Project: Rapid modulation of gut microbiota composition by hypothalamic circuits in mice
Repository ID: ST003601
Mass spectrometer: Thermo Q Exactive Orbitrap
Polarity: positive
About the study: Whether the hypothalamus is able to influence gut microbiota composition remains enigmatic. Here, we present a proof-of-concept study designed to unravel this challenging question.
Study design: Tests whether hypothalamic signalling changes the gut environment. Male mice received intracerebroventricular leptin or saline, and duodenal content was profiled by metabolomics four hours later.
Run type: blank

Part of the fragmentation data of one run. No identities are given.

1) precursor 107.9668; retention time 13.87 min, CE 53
92.0037 : 80
62.9998 : 100
60.0731 : 36

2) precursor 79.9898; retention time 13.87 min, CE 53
77.8889 : 91
55.4982 : 86
54.2000 : 100

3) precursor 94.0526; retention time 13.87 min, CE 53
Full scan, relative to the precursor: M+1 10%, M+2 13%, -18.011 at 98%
92.0030 : 84
89.2663 : 63
81.1567 : 67
65.4831 : 71
53.5152 : 65
52.0187 : 100

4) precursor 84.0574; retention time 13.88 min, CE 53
56.0499 : 100

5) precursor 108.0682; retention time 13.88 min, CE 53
77.8799 : 51
62.9997 : 100
51.9045 : 49

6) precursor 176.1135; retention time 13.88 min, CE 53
143.1078 : 9
129.1047 : 100
111.0813 : 27
101.0701 : 14
62.9629 : 8
61.9663 : 8

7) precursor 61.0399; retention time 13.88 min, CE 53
61.0844 : 73
61.0400 : 100
61.0287 : 59

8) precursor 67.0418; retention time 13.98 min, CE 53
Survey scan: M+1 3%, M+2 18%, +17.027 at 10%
65.4259 : 100
64.0648 : 78
63.0060 : 71
60.0873 : 69
56.6593 : 61
52.0347 : 76

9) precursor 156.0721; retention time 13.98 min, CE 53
145.1376 : 11
138.0492 : 33
115.0697 : 22
114.0670 : 22
109.0634 : 57
92.0022 : 15
79.8937 : 10
77.0275 : 15
63.0176 : 100
60.0569 : 87
58.0655 : 24

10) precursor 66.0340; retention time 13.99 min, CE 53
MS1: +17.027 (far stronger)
66.0341 : 100
64.3931 : 3
62.0908 : 3
57.9786 : 3
57.7798 : 3

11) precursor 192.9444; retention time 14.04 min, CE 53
92.0028 : 100
81.9453 : 91
77.5576 : 85
73.1696 : 89
57.1451 : 81
55.0286 : 76
51.0842 : 81
50.5618 : 80

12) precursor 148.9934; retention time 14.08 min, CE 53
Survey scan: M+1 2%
131.8386 : 42
107.9669 : 64
92.0055 : 70
92.0003 : 100
78.8974 : 42

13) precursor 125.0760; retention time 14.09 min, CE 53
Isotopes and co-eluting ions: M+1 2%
107.0655 : 27
92.0033 : 15
78.0672 : 100
61.8916 : 11
60.0570 : 82

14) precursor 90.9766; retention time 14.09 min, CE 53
74.9934 : 4
73.0842 : 100
71.0687 : 9
64.9447 : 5
53.9605 : 4
50.0154 : 8

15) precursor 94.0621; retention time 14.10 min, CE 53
86.7122 : 76
84.2040 : 62
75.8289 : 67
75.1270 : 62
52.0187 : 100

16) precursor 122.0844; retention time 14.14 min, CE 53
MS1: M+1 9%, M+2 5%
112.0106 : 9
92.0033 : 9
77.0913 : 100
63.9751 : 8
59.0680 : 33

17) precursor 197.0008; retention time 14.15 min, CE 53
147.1253 : 31
138.0491 : 32
109.0632 : 37
92.0036 : 68
72.9373 : 52
70.9579 : 45
63.0175 : 100
62.0725 : 28
60.0568 : 86
52.0706 : 32

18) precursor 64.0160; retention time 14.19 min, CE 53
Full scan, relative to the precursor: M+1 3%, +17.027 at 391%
64.0183 : 100
58.0199 : 50
54.6304 : 39
50.5288 : 40

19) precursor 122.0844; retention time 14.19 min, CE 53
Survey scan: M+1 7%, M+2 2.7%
122.0848 : 16
105.0699 : 16
103.0543 : 2
95.0493 : 2
92.0024 : 3
75.0757 : 100
57.9969 : 1

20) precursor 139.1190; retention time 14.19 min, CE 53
92.1103 : 100
77.0276 : 12
74.0868 : 13

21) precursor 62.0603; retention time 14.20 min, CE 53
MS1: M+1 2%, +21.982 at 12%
62.0603 : 100

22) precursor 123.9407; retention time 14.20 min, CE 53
96.0451 : 3
92.0013 : 3
84.0095 : 3
77.0913 : 100
67.0547 : 2
61.0646 : 4
59.0680 : 31

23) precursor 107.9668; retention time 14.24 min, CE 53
92.0039 : 65
72.0810 : 46
65.0663 : 40
62.9999 : 100

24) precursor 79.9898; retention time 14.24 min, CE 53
55.3316 : 78
53.0219 : 100

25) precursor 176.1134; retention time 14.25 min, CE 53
169.0327 : 6
129.1047 : 100
111.0812 : 56
101.0696 : 11
100.0932 : 7
98.0775 : 8
94.9478 : 6
77.9763 : 5
51.0672 : 5

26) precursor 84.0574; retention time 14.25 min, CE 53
70.9682 : 64
56.0499 : 100
51.9576 : 44

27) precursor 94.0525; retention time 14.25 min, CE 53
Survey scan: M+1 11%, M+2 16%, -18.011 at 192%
71.1024 : 38
70.9440 : 38
53.0263 : 42
52.0185 : 100

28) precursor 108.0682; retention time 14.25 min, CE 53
106.2808 : 31
89.6680 : 29
70.1868 : 27
69.5216 : 24
68.1120 : 26
62.9998 : 100
58.7500 : 23
53.8207 : 25

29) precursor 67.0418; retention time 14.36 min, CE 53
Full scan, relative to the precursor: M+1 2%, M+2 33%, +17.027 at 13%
59.7000 : 100
53.8277 : 75

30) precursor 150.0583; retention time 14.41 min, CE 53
133.0321 : 52
105.0774 : 15
104.0530 : 57
103.1238 : 15
85.8925 : 17
67.9140 : 15
61.0109 : 66
56.0499 : 100
